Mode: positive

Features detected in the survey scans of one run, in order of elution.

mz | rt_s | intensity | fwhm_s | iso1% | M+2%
485.117 | 301 | 4.4e1 | 4 | - | -
355.114 | 302 | 8.7e1 | 6 | - | -
139.988 | 302 | 7.3e1 | 11 | - | -
563.067 | 302 | 5.9e1 | 6 | - | -
119.958 | 302 | 3.8e1 | 14 | - | -
116.965 | 303 | 3.9e1 | 12 | - | -
537.103 | 303 | 4.2e1 | 7 | - | -
615.116 | 304 | 1.1e2 | 2 | 32 | 48
408.988 | 304 | 8.6e1 | 4 | - | -
207.139 | 304 | 7.8e1 | 2 | - | -
559.197 | 304 | 5.6e1 | 4 | - | -
114.959 | 304 | 5.2e1 | 30 | - | -
541.191 | 304 | 6.3e1 | 3 | - | -
149.022 | 305 | 3.9e1 | 9 | - | -
350.117 | 306 | 8.7e1 | 4 | - | -
141.960 | 306 | 6.9e1 | 3 | - | -
160.043 | 306 | 4.2e1 | 3 | - | -
350.112 | 306 | 8.5e1 | 4 | - | -
393.068 | 307 | 4.1e1 | 3 | - | -
140.994 | 309 | 9.1e1 | 8 | - | -
651.260 | 310 | 5.4e1 | 3 | - | -
128.951 | 310 | 5.6e1 | 31 | - | -
537.115 | 311 | 5.9e1 | 4 | - | -
105.034 | 311 | 4.6e1 | 4 | - | -
307.982 | 312 | 4.5e1 | 5 | - | -
305.990 | 313 | 5.0e1 | 3 | - | -
536.021 | 314 | 8.1e1 | 5 | - | -
440.070 | 314 | 7.8e1 | 2 | - | -
437.065 | 314 | 4.3e1 | 3 | - | -
747.324 | 314 | 1.2e2 | 4 | 43 | -
538.021 | 314 | 5.5e1 | 3 | - | -
188.108 | 314 | 4.7e1 | 3 | - | -
339.068 | 315 | 5.8e1 | 5 | - | -
238.091 | 315 | 4.0e1 | 3 | - | -
537.107 | 315 | 1.1e2 | 9 | 26 | -
487.121 | 316 | 9.2e1 | 3 | - | -
481.188 | 316 | 5.7e1 | 4 | - | -
799.298 | 316 | 6.7e1 | 4 | - | -
335.060 | 316 | 5.5e1 | 5 | - | -
191.141 | 317 | 4.6e1 | 4 | - | -
539.104 | 317 | 5.1e1 | 9 | - | -
429.042 | 317 | 3.9e1 | 3 | - | -
823.335 | 318 | 4.1e1 | 3 | - | -
297.082 | 318 | 3.9e1 | 24 | - | -
182.962 | 318 | 6.8e1 | 136 | - | -
840.342 | 318 | 4.8e1 | 3 | - | -
142.989 | 320 | 4.8e1 | 13 | - | -
502.170 | 321 | 4.1e1 | 5 | - | -
178.989 | 322 | 5.4e1 | 28 | - | -
592.178 | 322 | 6.2e1 | 3 | 48 | -
465.090 | 322 | 5.2e1 | 3 | - | -
443.048 | 322 | 5.1e1 | 4 | - | -
615.134 | 323 | 1.1e2 | 4 | - | -
184.985 | 323 | 1.6e2 | 184 | - | -
100.959 | 323 | 4.5e1 | 52 | - | -
177.053 | 324 | 4.5e1 | 11 | - | -
137.964 | 324 | 7.4e1 | 32 | - | -
130.967 | 325 | 4.2e1 | 23 | - | -
207.138 | 327 | 6.8e1 | 6 | - | -
145.955 | 328 | 1.0e2 | 469 | - | -
871.322 | 329 | 3.9e1 | 6 | - | -
140.995 | 330 | 8.6e1 | 25 | - | -
186.971 | 330 | 9.7e1 | 4 | - | -
114.957 | 330 | 4.8e1 | 16 | - | -
457.199 | 332 | 8.9e1 | 4 | - | -
178.990 | 333 | 5.2e1 | 27 | - | -
186.952 | 333 | 4.1e1 | 4 | - | -
142.988 | 335 | 5.3e1 | 5 | - | -
128.953 | 336 | 4.5e1 | 14 | - | -
149.024 | 337 | 4.1e1 | 22 | - | -
184.986 | 337 | 1.4e2 | 4 | 11 | -
101.965 | 337 | 8.9e1 | 72 | - | -
177.054 | 337 | 4.4e1 | 18 | - | -
601.260 | 338 | 7.8e1 | 4 | - | -
207.156 | 338 | 8.6e1 | 5 | - | -
229.140 | 338 | 6.5e1 | 5 | - | -
140.991 | 339 | 9.7e1 | 5 | - | -
373.041 | 340 | 4.3e1 | 4 | - | -
649.287 | 340 | 1.2e2 | 3 | - | -
777.332 | 340 | 7.0e1 | 3 | 64 | -
551.131 | 340 | 5.7e1 | 9 | 42 | 55
526.211 | 340 | 4.3e1 | 3 | - | -
697.272 | 341 | 6.5e1 | 5 | 50 | -
133.975 | 341 | 5.2e1 | 83 | - | -
209.151 | 342 | 4.9e1 | 3 | - | -
149.932 | 343 | 8.2e1 | 82 | - | -
128.952 | 345 | 4.3e1 | 5 | - | -
191.140 | 347 | 5.0e1 | 3 | - | -
171.149 | 348 | 6.0e1 | 4 | - | -
177.052 | 348 | 3.8e1 | 4 | - | -
192.050 | 349 | 1.1e2 | 4 | - | -
241.197 | 350 | 7.4e1 | 3 | - | -
128.955 | 350 | 4.1e1 | 5 | - | -
140.994 | 351 | 9.7e1 | 10 | - | -
186.973 | 352 | 9.7e1 | 8 | - | -
513.053 | 354 | 9.7e1 | 4 | - | -
177.055 | 354 | 4.3e1 | 7 | - | -
408.986 | 354 | 3.9e1 | 5 | - | -
737.087 | 355 | 8.0e1 | 3 | - | -
140.996 | 355 | 7.9e1 | 5 | - | -
635.268 | 355 | 1.4e2 | 3 | 40 | -
149.024 | 356 | 3.8e1 | 23 | - | -
631.278 | 357 | 4.9e1 | 3 | - | -
218.104 | 358 | 1.3e2 | 2 | - | -
456.080 | 358 | 1.3e2 | 3 | - | -
292.030 | 358 | 1.1e2 | 3 | - | -
550.036 | 358 | 1.0e2 | 5 | - | -
451.077 | 358 | 9.2e1 | 3 | - | -
538.037 | 358 | 9.1e1 | 4 | - | -
138.127 | 358 | 8.2e1 | 3 | - | -
252.107 | 358 | 7.7e1 | 5 | - | -
414.159 | 358 | 7.3e1 | 4 | - | -
532.045 | 358 | 6.3e1 | 3 | - | -
234.098 | 358 | 5.3e1 | 5 | - | -
202.126 | 358 | 1.1e2 | 4 | - | -
459.125 | 358 | 9.7e1 | 2 | 39 | -
552.038 | 358 | 5.7e1 | 2 | - | -
371.990 | 358 | 5.3e1 | 4 | - | -
356.116 | 358 | 5.2e1 | 4 | - | -
489.136 | 358 | 5.0e1 | 3 | - | -
308.025 | 358 | 4.5e1 | 3 | - | -
231.974 | 358 | 3.8e1 | 3 | - | -
545.057 | 359 | 1.2e2 | 3 | - | -
547.051 | 359 | 6.3e1 | 3 | - | -
142.990 | 362 | 4.9e1 | 11 | - | -
100.957 | 362 | 3.9e1 | 9 | - | -
177.053 | 363 | 4.5e1 | 8 | - | -
186.974 | 365 | 1.1e2 | 5 | - | -
575.176 | 368 | 4.0e1 | 5 | - | -
186.978 | 369 | 7.6e1 | 4 | - | -
140.997 | 369 | 7.0e1 | 4 | - | -
137.964 | 369 | 7.4e1 | 65 | - | -
366.122 | 370 | 4.2e1 | 3 | - | -
397.040 | 370 | 4.8e1 | 4 | - | -
100.961 | 370 | 4.1e1 | 5 | - | -
139.985 | 372 | 6.2e1 | 6 | - | -
142.990 | 373 | 4.6e1 | 23 | - | -
154.968 | 374 | 6.7e1 | 4 | - | -
677.277 | 377 | 5.4e1 | 3 | - | -
112.016 | 379 | 1.2e2 | 3 | - | -
231.972 | 379 | 8.8e1 | 4 | - | -
737.167 | 379 | 6.1e1 | 2 | - | -
207.101 | 379 | 6.0e1 | 3 | - | -
161.095 | 379 | 1.0e2 | 3 | - | -
163.110 | 379 | 7.6e1 | 4 | - | -
189.092 | 379 | 7.6e1 | 3 | - | -
395.040 | 379 | 5.1e1 | 4 | - | -
366.038 | 379 | 5.0e1 | 3 | - | -
599.129 | 380 | 1.3e2 | 6 | - | -
179.108 | 380 | 1.1e2 | 4 | - | -
191.141 | 380 | 1.1e2 | 4 | - | -
408.990 | 380 | 9.5e1 | 4 | - | -
601.121 | 380 | 6.3e1 | 4 | - | -
600.125 | 380 | 4.9e1 | 7 | - | -
177.054 | 380 | 5.8e1 | 20 | - | -
410.985 | 380 | 4.4e1 | 4 | - | -
114.960 | 382 | 4.6e1 | 27 | - | -
140.994 | 384 | 8.0e1 | 18 | - | -
186.978 | 386 | 7.4e1 | 4 | - | -
158.962 | 386 | 1.2e2 | 87 | - | -
559.198 | 387 | 6.6e1 | 4 | - | -
139.987 | 388 | 7.5e1 | 72 | - | -
101.966 | 389 | 8.7e1 | 397 | - | -
191.141 | 390 | 4.8e1 | 5 | - | -
139.985 | 392 | 7.8e1 | 3 | - | -
114.957 | 392 | 4.2e1 | 9 | - | -
140.992 | 394 | 1.0e2 | 6 | - | -
399.037 | 394 | 1.1e2 | 2 | - | -
179.107 | 394 | 4.7e1 | 4 | - | -
139.989 | 395 | 7.3e1 | 8 | - | -
154.969 | 395 | 7.1e1 | 13 | - | -
399.055 | 397 | 6.7e1 | 2 | - | -
829.303 | 397 | 4.9e1 | 4 | - | -
116.961 | 397 | 3.8e1 | 11 | - | -
663.262 | 398 | 6.8e1 | 4 | - | -
422.175 | 399 | 4.7e1 | 2 | - | -
495.220 | 399 | 7.4e1 | 5 | 36 | -
408.989 | 400 | 4.1e1 | 4 | - | -
207.141 | 400 | 3.9e1 | 3 | - | -
493.081 | 400 | 6.8e1 | 3 | - | -
141.962 | 402 | 6.0e1 | 4 | - | -
140.952 | 403 | 1.1e2 | 175 | - | -
186.974 | 403 | 9.6e1 | 6 | - | -
147.934 | 404 | 8.9e1 | 97 | - | -
186.978 | 405 | 7.7e1 | 10 | - | -
114.958 | 405 | 4.9e1 | 26 | - | -
178.991 | 408 | 6.0e1 | 69 | - | -
633.253 | 410 | 6.1e1 | 3 | - | -
449.093 | 412 | 3.9e1 | 4 | - | -
149.023 | 413 | 4.6e1 | 80 | - | -
149.931 | 415 | 6.8e1 | 4 | - | -
142.991 | 415 | 4.9e1 | 15 | - | -
147.935 | 416 | 9.5e1 | 16 | - | -
140.990 | 416 | 1.1e2 | 9 | - | -
113.965 | 416 | 6.6e1 | 79 | - | -
141.957 | 416 | 6.3e1 | 86 | - | -
154.967 | 418 | 7.6e1 | 137 | - | -
139.988 | 420 | 7.9e1 | 89 | - | -
141.984 | 420 | 3.9e1 | 4 | - | -
579.156 | 423 | 6.0e1 | 5 | 36 | -
